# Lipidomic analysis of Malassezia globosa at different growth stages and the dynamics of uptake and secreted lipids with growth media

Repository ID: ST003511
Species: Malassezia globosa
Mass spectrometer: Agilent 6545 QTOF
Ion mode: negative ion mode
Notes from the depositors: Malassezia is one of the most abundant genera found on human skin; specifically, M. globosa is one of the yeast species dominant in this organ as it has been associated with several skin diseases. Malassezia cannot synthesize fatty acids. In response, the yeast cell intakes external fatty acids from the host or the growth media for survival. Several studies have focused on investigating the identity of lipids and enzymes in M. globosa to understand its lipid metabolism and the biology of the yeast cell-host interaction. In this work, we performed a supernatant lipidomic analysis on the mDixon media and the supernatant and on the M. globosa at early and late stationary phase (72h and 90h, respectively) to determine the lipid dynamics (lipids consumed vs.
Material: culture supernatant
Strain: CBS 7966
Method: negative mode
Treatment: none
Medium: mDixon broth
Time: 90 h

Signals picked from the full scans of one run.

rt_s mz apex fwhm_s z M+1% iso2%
1615 134.894 1.9e3 11 - - -
1615 339.201 2.4e3 19 1 36 -
1615 558.318 1.2e3 5 - - -
1615 501.308 1.3e3 14 - - -
1616 447.314 2.0e3 17 1 39 -
1616 756.627 1.9e3 11 - - -
1616 335.013 1.0e3 5 - - -
1617 501.325 1.1e3 4 - - -
1617 118.900 1.0e3 4 - - -
1617 326.188 1.0e3 10 - - -
1617 175.873 1.2e3 4 - - -
1617 475.311 1.1e3 3 - - -
1617 533.314 9.3e2 6 - - -
1618 824.632 1.0e3 14 - - -
1618 472.316 1.8e3 19 - - -
1618 504.321 9.3e2 8 - - -
1619 162.893 1.1e3 3 - - -
1619 104.021 1.2e3 2 - - -
1619 265.149 1.0e3 13 - - -
1619 754.628 9.3e2 10 - - -
1620 769.623 2.0e3 9 - - -
1620 543.319 9.7e2 6 - - -
1620 825.629 1.8e3 10 1 56 34
1620 118.996 9.8e2 2 - - -
1621 418.326 1.3e3 18 - - -
1621 490.316 1.6e3 11 - - -
1621 557.370 1.5e3 17 1 44 -
1621 533.312 1.1e3 6 - - -
1622 415.322 1.6e3 8 - - -
1622 530.321 2.3e3 18 - - -
1623 102.005 1.3e3 10 - - -
1623 513.329 1.4e3 17 - - -
1624 428.307 1.3e3 13 - - -
1624 158.976 1.3e3 8 - - -
1624 502.322 1.2e3 5 - - -
1624 453.288 1.0e3 3 - - -
1624 556.372 1.1e3 14 - - -
1624 478.321 9.9e2 10 - - -
1625 415.317 1.3e3 2 - - -
1625 163.004 1.3e3 7 - - -
1625 133.923 1.0e3 11 - - -
1625 416.326 1.5e3 4 - - -
1625 490.321 1.5e3 11 - - -
1625 518.322 9.2e2 9 - - -
1626 505.318 1.6e3 19 - - -
1626 443.321 9.6e2 13 - - -
1626 517.321 1.6e3 22 - - -
1626 463.321 1.2e3 11 - - -
1627 435.312 9.1e2 14 - - -
1628 529.324 1.0e3 7 - - -
1629 247.062 1.5e3 13 - - -
1629 129.003 1.1e3 4 - - -
1629 415.324 1.0e3 5 - - -
1629 201.056 9.9e2 11 - - -
1629 504.322 1.1e3 14 - - -
1630 559.328 1.4e3 15 - - -
1630 558.331 1.2e3 6 - - -
1630 491.321 1.1e3 16 - - -
1630 107.013 1.1e3 13 - - -
1630 249.020 1.0e3 7 - - -
1630 142.925 1.5e3 2 - - -
1630 475.308 1.4e3 11 - - -
1630 218.928 1.5e3 17 - - -
1630 104.020 1.4e3 2 - - -
1630 463.319 1.2e3 8 - - -
1631 177.001 1.1e3 16 - - -
1632 116.025 9.7e2 3 - - -
1632 112.007 1.2e3 3 - - -
1633 236.022 9.9e2 5 - - -
1633 503.322 1.5e3 17 - - -
1634 128.999 1.5e3 5 - - -
1634 107.025 1.0e3 4 - - -
1635 165.041 1.3e3 3 - - -
1636 129.021 1.4e3 12 - - -
1636 146.012 1.4e3 2 - - -
1637 113.003 1.7e3 9 - - -
1637 192.015 1.3e3 6 - - -
1637 233.009 2.4e3 10 - - -
1637 191.016 1.3e3 11 - - -
1638 223.028 1.8e3 3 - - -
1638 463.324 9.5e2 7 - - -
1639 231.014 9.9e2 9 - - -
1639 201.022 1.6e3 3 - - -
1639 207.010 1.8e3 22 - - -
1639 105.017 1.5e3 11 - - -
1639 957.968 1.0e3 7 - - -
1640 247.025 1.1e3 9 - - -
1640 284.269 1.0e3 5 - - -
1640 223.020 1.5e3 2 - - -
1641 156.014 9.4e2 6 - - -
1641 249.021 2.0e3 4 - - -
1641 206.014 1.4e3 7 - - -
1642 246.027 1.2e3 8 - - -
1642 157.015 2.3e3 16 - - -
1642 232.013 1.7e3 11 - - -
1642 174.024 1.0e3 5 - - -
1643 190.020 1.3e3 5 - - -
1643 218.032 1.2e3 8 - - -
1643 234.027 1.1e3 8 - - -
1643 160.008 2.5e3 14 - - -
1643 161.004 2.3e3 21 - - -
1643 147.009 2.1e3 19 - - -
1644 236.022 1.1e3 16 - - -
1644 248.024 1.4e3 16 - - -
1645 187.004 1.9e3 21 - - -
1645 114.936 1.8e3 10 - - -
1645 193.012 1.5e3 19 - - -
1646 194.011 9.8e2 7 - - -
1646 151.000 1.1e3 3 - - -
1647 116.026 1.2e3 5 - - -
1648 186.007 1.9e3 18 - - -
1648 247.024 1.3e3 16 - - -
1650 150.004 1.4e3 3 - - -
1650 156.013 9.7e2 3 - - -
1650 313.079 9.2e2 3 - - -
1652 220.027 1.9e3 41 - - -
1653 109.041 1.0e3 2 - - -
1653 223.022 1.4e3 15 - - -
1655 264.034 1.0e3 8 - - -
1656 175.022 1.6e3 2 - - -
1656 190.019 1.1e3 2 - - -
1657 221.024 2.0e3 19 - - -
1657 219.030 1.5e3 16 - - -
1657 206.013 1.4e3 3 - - -
1657 246.026 1.0e3 10 - - -
1660 195.007 1.0e3 3 - - -
1661 174.024 9.4e2 3 - - -
1661 223.025 1.3e3 11 - - -
1662 116.929 9.8e2 2 - - -
1662 127.898 9.6e2 8 - - -
1662 221.025 2.0e3 8 - - -
1664 179.013 2.1e3 8 - - -
1666 218.031 1.1e3 4 - - -
1669 181.010 9.4e2 10 - - -
1671 955.971 1.4e3 19 - - -
1672 138.860 1.2e3 6 - - -
1673 127.897 1.1e3 3 - - -
1674 119.024 1.5e3 2 - - -
1674 132.923 1.1e3 2 - - -
1675 284.268 1.0e3 13 - - -
1675 132.879 1.0e3 15 - - -
1676 223.026 1.2e3 7 - - -
1677 249.020 1.2e3 3 - - -
1677 163.908 9.3e2 4 - - -
1677 134.877 1.0e3 11 - - -
1680 206.013 1.2e3 3 - - -
1680 109.041 1.4e3 1 - - -
1681 223.021 1.4e3 15 - - -
1681 107.025 1.3e3 6 - - -
1682 157.015 1.0e3 5 - - -
1683 180.013 9.8e2 11 - - -
1683 106.042 9.4e2 2 - - -
1684 222.023 1.3e3 6 - - -
1684 119.025 1.2e3 3 - - -
1687 181.010 1.3e3 5 - - -
1687 232.763 1.1e3 7 - - -
1687 121.041 9.1e2 6 - - -
1689 157.015 1.2e3 3 - - -
1689 127.897 1.3e3 4 - - -
1691 157.872 1.2e3 4 - - -
1691 207.010 9.7e2 3 - - -
1691 161.004 1.7e3 6 - - -
1692 107.013 1.2e3 1 - - -
1692 175.023 9.1e2 8 - - -
1694 134.877 9.7e2 6 - - -
1696 181.008 1.2e3 2 - - -
1697 232.764 1.1e3 5 - - -
1699 255.235 1.0e3 3 - - -
1700 239.060 1.2e3 2 - - -
1700 206.013 9.4e2 10 - - -
1700 223.798 2.4e3 15 - - -
1700 138.860 9.6e2 3 - - -
1701 175.023 9.1e2 2 - - -
1701 225.795 1.7e3 7 - - -
1702 166.908 1.3e3 1 - - -
1703 180.013 1.4e3 3 - - -
1703 204.017 1.6e3 5 - - -
1704 224.020 9.2e2 3 - - -
1705 109.008 1.2e3 2 - - -
1705 130.017 1.8e3 2 - - -
1706 132.879 9.3e2 26 - - -
1706 116.935 1.0e3 6 - - -
1706 151.021 1.0e3 6 - - -
1708 109.041 1.6e3 3 - - -
1708 104.001 1.1e3 6 - - -
1709 161.004 1.6e3 2 - - -
1709 223.021 1.4e3 4 - - -
1709 104.997 1.8e3 8 - - -
1709 157.871 1.2e3 2 - - -
1710 158.012 1.6e3 2 - - -
1711 149.005 1.2e3 5 - - -
1711 110.007 1.0e3 2 - - -
1712 155.011 2.5e3 3 - - -
1712 182.988 1.9e3 8 - - -
1712 171.831 1.9e3 61 - - -
1713 234.761 9.2e2 13 - - -
1713 108.012 1.1e3 3 - - -
1714 148.007 9.2e2 6 - - -
1716 134.877 1.4e3 6 - - -
1716 181.009 1.1e3 15 - - -
1716 173.829 9.7e2 8 - - -
1717 165.041 1.0e3 2 - - -
1718 149.005 9.9e2 4 - - -
1719 116.025 1.3e3 5 - - -
1719 157.007 1.1e3 4 - - -
1720 154.015 1.4e3 7 - - -
1720 138.860 1.2e3 6 - - -
1721 339.329 1.2e3 2 - - -
1723 130.017 2.0e3 4 - - -
1724 221.799 1.5e3 3 - - -
1725 176.020 1.6e3 2 - - -
1726 203.017 1.1e3 4 - - -
1727 106.041 1.0e3 3 - - -
1728 111.004 1.7e3 7 - - -
1728 207.010 1.0e3 6 - - -
1728 198.022 9.4e2 4 - - -
1729 180.013 1.1e3 6 - - -
1729 107.013 1.1e3 2 - - -
1730 151.001 1.1e3 1 - - -
1731 221.025 1.6e3 17 - - -
1731 134.877 9.8e2 27 - - -
1732 225.796 1.2e3 5 - - -
1733 132.879 9.4e2 20 - - -
1734 174.828 1.1e3 2 - - -
1736 152.019 1.8e3 5 - - -
1737 161.004 1.5e3 4 - - -
1737 110.007 1.1e3 4 - - -
1738 197.023 9.7e2 2 - - -
1739 181.010 1.6e3 2 - - -
1740 157.872 1.2e3 4 - - -
1741 127.897 1.3e3 2 - - -
1742 107.025 1.2e3 4 - - -
1742 178.016 2.0e3 13 - - -
1744 969.015 9.1e2 3 - - -
1744 109.041 1.5e3 10 - - -
1744 189.837 9.1e2 4 - - -
1745 174.955 1.3e3 2 - - -
1746 220.027 1.3e3 9 - - -
1748 182.921 9.3e2 3 - - -
1750 106.041 9.6e2 4 - - -
1751 151.021 1.0e3 5 - - -
1751 110.008 1.1e3 2 - - -
1755 154.015 1.9e3 1 - - -
1755 107.025 1.4e3 6 - - -
1757 160.007 1.6e3 2 - - -
1757 219.031 1.1e3 6 - - -
1758 339.328 9.4e2 8 - - -
1759 107.013 9.1e2 8 - - -
1760 223.020 1.4e3 5 - - -
1760 207.009 9.2e2 9 - - -
1761 152.019 1.4e3 4 - - -
1763 221.800 1.6e3 5 - - -
1763 104.997 1.3e3 10 - - -
1764 182.988 1.6e3 15 - - -
1764 111.004 1.2e3 4 - - -
1765 221.027 9.8e2 3 - - -
1767 160.008 9.3e2 8 - - -
1768 127.897 1.0e3 3 - - -
1769 174.828 1.2e3 2 - - -
1770 180.013 1.2e3 1 - - -
1771 109.009 9.7e2 5 - - -
1772 175.022 1.2e3 2 - - -
1772 223.021 1.1e3 7 - - -
1773 232.763 1.0e3 3 - - -
1773 114.936 1.3e3 5 - - -
1774 138.860 1.2e3 2 - - -
1774 146.962 1.1e3 5 - - -
1775 155.874 1.4e3 5 - - -
1776 111.004 1.1e3 3 - - -
1776 1057.864 1.1e3 10 - - -
1777 220.027 1.3e3 5 - - -
1778 157.015 9.5e2 4 - - -
1778 204.019 9.9e2 5 - - -
1779 179.013 2.2e3 11 - - -
1780 104.997 1.4e3 3 - - -
1783 174.956 1.1e3 6 - - -
1785 202.019 9.9e2 6 - - -
1786 104.997 1.3e3 6 - - -
1788 151.020 1.2e3 5 - - -
1789 805.984 9.3e2 4 - - -
1789 177.017 1.8e3 16 - - -
1789 161.004 1.3e3 7 - - -
1790 160.008 1.2e3 7 - - -
1790 205.014 1.8e3 12 - - -
1793 119.025 1.1e3 5 - - -
1793 134.877 9.5e2 11 - - -
1795 130.017 1.7e3 10 - - -
1797 222.023 1.5e3 7 - - -
1798 109.041 1.9e3 4 - - -
1799 206.014 1.1e3 8 - - -
1801 182.920 1.2e3 4 - - -
1801 174.956 1.1e3 9 - - -
1801 284.269 1.2e3 2 - - -
1804 223.021 1.2e3 6 - - -
1804 207.010 9.7e2 10 - - -
1806 116.026 1.2e3 4 - - -
1807 157.872 1.3e3 4 - - -
1807 157.015 9.7e2 6 - - -
1809 203.017 1.2e3 4 - - -
1811 203.019 9.4e2 3 - - -
1812 107.013 9.2e2 4 - - -
1814 134.877 1.0e3 4 - - -
1814 155.011 9.9e2 4 - - -
1816 163.908 1.0e3 6 - - -
1816 168.836 2.1e3 3 - - -
1821 205.013 1.7e3 6 - - -
1822 105.017 1.0e3 10 - - -
1823 223.020 1.0e3 2 - - -
1824 134.878 9.7e2 2 - - -
1825 107.025 1.4e3 6 - - -
1826 957.971 1.1e3 2 - - -
1827 155.011 1.0e3 3 - - -
1829 175.023 1.1e3 6 - - -
1831 109.009 9.3e2 5 - - -
1832 160.008 1.1e3 5 - - -
1833 104.001 9.9e2 9 - - -
1836 219.030 9.5e2 5 - - -
1838 134.009 1.5e3 5 - - -
1838 182.921 1.3e3 1 - - -
1839 255.233 9.2e2 15 - - -
1840 146.963 1.2e3 9 - - -
1842 122.037 9.2e2 2 - - -
1842 157.015 1.1e3 1 - - -
1843 205.012 1.2e3 6 - - -
1843 179.013 1.6e3 2 - - -
1844 203.016 1.3e3 5 - - -
1844 219.030 9.9e2 4 - - -
1847 132.021 9.3e2 3 - - -
1849 105.017 9.6e2 3 - - -
1849 160.008 1.0e3 5 - - -
1850 174.828 1.4e3 3 - - -
1851 129.021 9.5e2 3 - - -
1851 132.879 9.4e2 6 - - -
